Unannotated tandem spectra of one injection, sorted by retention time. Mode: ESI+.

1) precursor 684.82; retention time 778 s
big peaks: 428.80, 429.78
mid-size peaks: 354.80, 358.41
small peaks: 355.80, 359.47, 650.59, 666.60, 683.12

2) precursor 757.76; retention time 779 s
big peaks: 298.39, 358.39, 428.70, 502.53
mid-size peaks: 266.82, 280.88, 282.49, 297.16, 354.75, 414.69
small peaks: 238.41, 269.06, 284.43, 302.10, 356.22, 418.44, 646.07

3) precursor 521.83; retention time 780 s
big peaks: 395.54, 409.62
mid-size peaks: 333.52, 521.89
small peaks: 283.68, 297.46, 331.54, 337.13, 350.17, 351.24

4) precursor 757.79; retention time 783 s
big peaks: 298.41, 428.68, 502.72
mid-size peaks: 358.30
small peaks: 266.68, 280.84, 282.47, 312.35, 414.77, 501.95, 592.20, 740.81

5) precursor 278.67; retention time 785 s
big peaks: 148.75, 166.44, 204.52, 260.62, 278.87
mid-size peaks: 151.46, 203.47, 234.05, 249.48, 259.87, 261.68, 264.58
small peaks: 85.66, 138.57, 143.24, 205.13, 236.44, 245.68

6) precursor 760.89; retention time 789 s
big peaks: 298.53, 299.56, 300.54, 430.70, 502.74, 503.78, 504.72
mid-size peaks: 358.95, 428.74, 429.69, 505.73, 742.54
small peaks: 280.86, 282.87, 283.51, 354.71, 355.70, 356.80, 359.84, 360.51, 415.67, 431.71

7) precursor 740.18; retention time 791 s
big peaks: 693.47, 739.83
mid-size peaks: 349.83, 354.99, 620.45
small peaks: 638.61

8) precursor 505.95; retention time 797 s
big peaks: 379.28, 392.75, 475.52, 487.75, 488.50, 497.63, 505.73
mid-size peaks: 299.28, 299.91, 365.66, 383.04, 409.95, 464.56, 473.15, 479.06
small peaks: 318.47, 334.74, 391.59, 406.82, 416.86, 435.36, 438.21

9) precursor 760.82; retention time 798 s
big peaks: 298.47, 299.50, 300.53, 430.71, 503.84, 504.77
mid-size peaks: 266.77, 282.11, 297.73, 301.46, 358.41, 360.29, 428.82, 429.79, 502.68, 505.80, 742.54
small peaks: 280.97, 283.00, 354.62, 359.53, 416.96

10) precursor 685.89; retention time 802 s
big peaks: 428.74, 429.80, 430.76
mid-size peaks: 354.77, 358.50, 359.50, 360.49, 685.76
small peaks: 355.79, 356.77, 370.75, 444.40, 445.93, 684.04

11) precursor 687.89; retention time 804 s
big peaks: 429.81, 430.75, 431.75, 432.70
mid-size peaks: 354.73, 356.80, 360.49, 428.75, 687.98
small peaks: 284.86, 288.83, 357.65, 358.63, 359.75, 361.38, 446.90, 447.98, 565.75, 616.82, 654.67, 669.51, 670.64

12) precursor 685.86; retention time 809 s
big peaks: 358.29, 428.79, 429.77, 430.76
mid-size peaks: 354.71, 359.63, 686.00
small peaks: 298.68, 355.86, 356.70, 360.44, 446.76, 667.79

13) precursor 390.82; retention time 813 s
big peaks: 148.86, 166.60, 278.64
mid-size peaks: 260.50
small peaks: 112.48, 259.64

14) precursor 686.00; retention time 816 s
big peaks: 428.81, 429.82, 430.75, 685.84
mid-size peaks: 356.73, 358.41, 359.50, 360.38, 667.63
small peaks: 354.73, 355.90, 374.81, 445.69, 446.77, 683.90

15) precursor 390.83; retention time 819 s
big peaks: 148.85, 166.64, 278.65
mid-size peaks: 260.35
small peaks: 112.71

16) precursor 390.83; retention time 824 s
big peaks: 148.86, 166.70, 278.62
mid-size peaks: 260.35

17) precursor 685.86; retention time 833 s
big peaks: 428.81, 429.79, 430.78
mid-size peaks: 355.73, 358.48, 359.45, 360.41, 685.88
small peaks: 298.35, 354.85, 356.84, 445.96, 667.48, 684.17

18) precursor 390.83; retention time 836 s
big peaks: 148.86, 166.64, 278.60
mid-size peaks: 260.47
small peaks: 259.72

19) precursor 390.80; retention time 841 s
big peaks: 148.87, 166.64, 278.65
mid-size peaks: 260.38
small peaks: 112.67, 259.55

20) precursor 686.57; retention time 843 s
big peaks: 428.76, 429.84, 430.77
mid-size peaks: 358.44, 360.44
small peaks: 354.88, 356.73, 359.52, 446.88

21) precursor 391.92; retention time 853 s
big peaks: 148.87, 166.67, 260.43, 278.60
small peaks: 112.69, 258.84, 259.64

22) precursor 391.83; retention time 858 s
big peaks: 148.84, 166.64, 260.48, 278.65
mid-size peaks: 259.87
small peaks: 112.58, 259.13, 277.90

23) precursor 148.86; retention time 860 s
big peaks: 148.87
mid-size peaks: 116.45
small peaks: 72.73, 75.89, 80.86, 102.84, 105.92, 106.72, 129.41, 130.58, 134.52

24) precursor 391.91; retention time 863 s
big peaks: 148.87, 260.36, 278.64
mid-size peaks: 166.68
small peaks: 112.46, 259.07, 279.68

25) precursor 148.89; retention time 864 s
big peaks: 148.83
mid-size peaks: 116.37
small peaks: 43.71, 104.74, 105.61, 118.54, 119.82, 120.79, 129.41, 130.49, 134.42

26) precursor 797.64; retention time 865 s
big peaks: 486.60, 588.74, 667.52
mid-size peaks: 589.78, 760.74

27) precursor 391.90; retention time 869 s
big peaks: 148.88, 166.63, 260.38, 278.66
small peaks: 112.48, 258.46, 259.46, 277.88

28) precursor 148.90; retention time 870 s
big peaks: 148.86
small peaks: 58.74, 72.67, 85.65, 104.79, 116.54, 119.98, 120.71, 121.86, 130.67, 134.49, 146.47

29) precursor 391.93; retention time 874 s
big peaks: 148.86, 166.61, 260.35, 278.64
small peaks: 112.47, 149.90, 259.17, 277.70, 279.68

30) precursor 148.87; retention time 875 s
big peaks: 148.81
mid-size peaks: 116.49
small peaks: 87.73, 106.30, 112.53, 118.72, 120.82, 130.65, 132.72, 134.46, 146.67

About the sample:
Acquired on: LCQ Advantage
Run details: treatment: untreated; run type: medium control
Dataset: Biofilm inhibitor taurolithocholic acid alters colony morphology, specialized metabolism, and virulence of Pseudomonas aeruginosa
